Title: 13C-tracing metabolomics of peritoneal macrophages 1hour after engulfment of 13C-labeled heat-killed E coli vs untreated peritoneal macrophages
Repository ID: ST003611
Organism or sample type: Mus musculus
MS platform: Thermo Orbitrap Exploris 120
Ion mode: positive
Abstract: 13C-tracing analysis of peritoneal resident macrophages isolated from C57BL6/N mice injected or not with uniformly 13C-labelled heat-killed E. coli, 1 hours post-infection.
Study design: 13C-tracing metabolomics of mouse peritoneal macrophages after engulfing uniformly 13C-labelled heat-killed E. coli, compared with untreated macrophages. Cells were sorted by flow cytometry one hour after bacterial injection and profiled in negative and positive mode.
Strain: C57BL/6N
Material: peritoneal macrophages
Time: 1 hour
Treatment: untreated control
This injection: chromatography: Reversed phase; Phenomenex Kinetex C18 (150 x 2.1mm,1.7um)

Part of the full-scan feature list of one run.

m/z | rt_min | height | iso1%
114.074 | 2.17 | 1.0e5 | -
837.620 | 2.17 | 9.7e4 | -
520.509 | 2.17 | 8.5e4 | -
283.175 | 2.17 | 1.1e6 | 14
756.553 | 2.17 | 5.6e5 | -
668.495 | 2.17 | 5.2e5 | 38
71.163 | 2.17 | 4.2e5 | -
71.714 | 2.17 | 3.9e5 | -
795.574 | 2.17 | 2.4e5 | -
744.590 | 2.17 | 2.2e5 | -
103.087 | 2.17 | 1.9e5 | -
797.625 | 2.17 | 1.3e5 | -
716.560 | 2.17 | 1.2e5 | -
71.825 | 2.17 | 1.2e5 | -
855.572 | 2.17 | 1.1e5 | -
341.251 | 2.17 | 1.1e5 | -
209.190 | 2.17 | 1.1e5 | -
624.468 | 2.18 | 5.3e5 | 37
661.393 | 2.18 | 1.7e5 | -
838.632 | 2.18 | 1.5e5 | 62
579.410 | 2.18 | 1.4e5 | -
71.274 | 2.18 | 1.4e5 | -
66.383 | 2.18 | 1.3e5 | -
372.293 | 2.18 | 1.1e5 | -
239.149 | 2.18 | 1.0e6 | 10
191.143 | 2.18 | 6.6e5 | -
66.271 | 2.18 | 4.8e5 | -
66.822 | 2.18 | 4.5e5 | -
769.593 | 2.18 | 3.4e5 | -
617.367 | 2.18 | 2.0e5 | -
742.538 | 2.18 | 1.4e5 | -
66.933 | 2.18 | 1.4e5 | -
457.314 | 2.18 | 1.1e5 | -
235.133 | 2.18 | 1.0e5 | -
771.610 | 2.18 | 9.7e4 | -
775.605 | 2.18 | 9.5e4 | -
452.358 | 2.18 | 8.0e4 | -
199.181 | 2.18 | 6.9e4 | -
257.115 | 2.18 | 6.6e4 | -
580.442 | 2.19 | 6.3e5 | 37
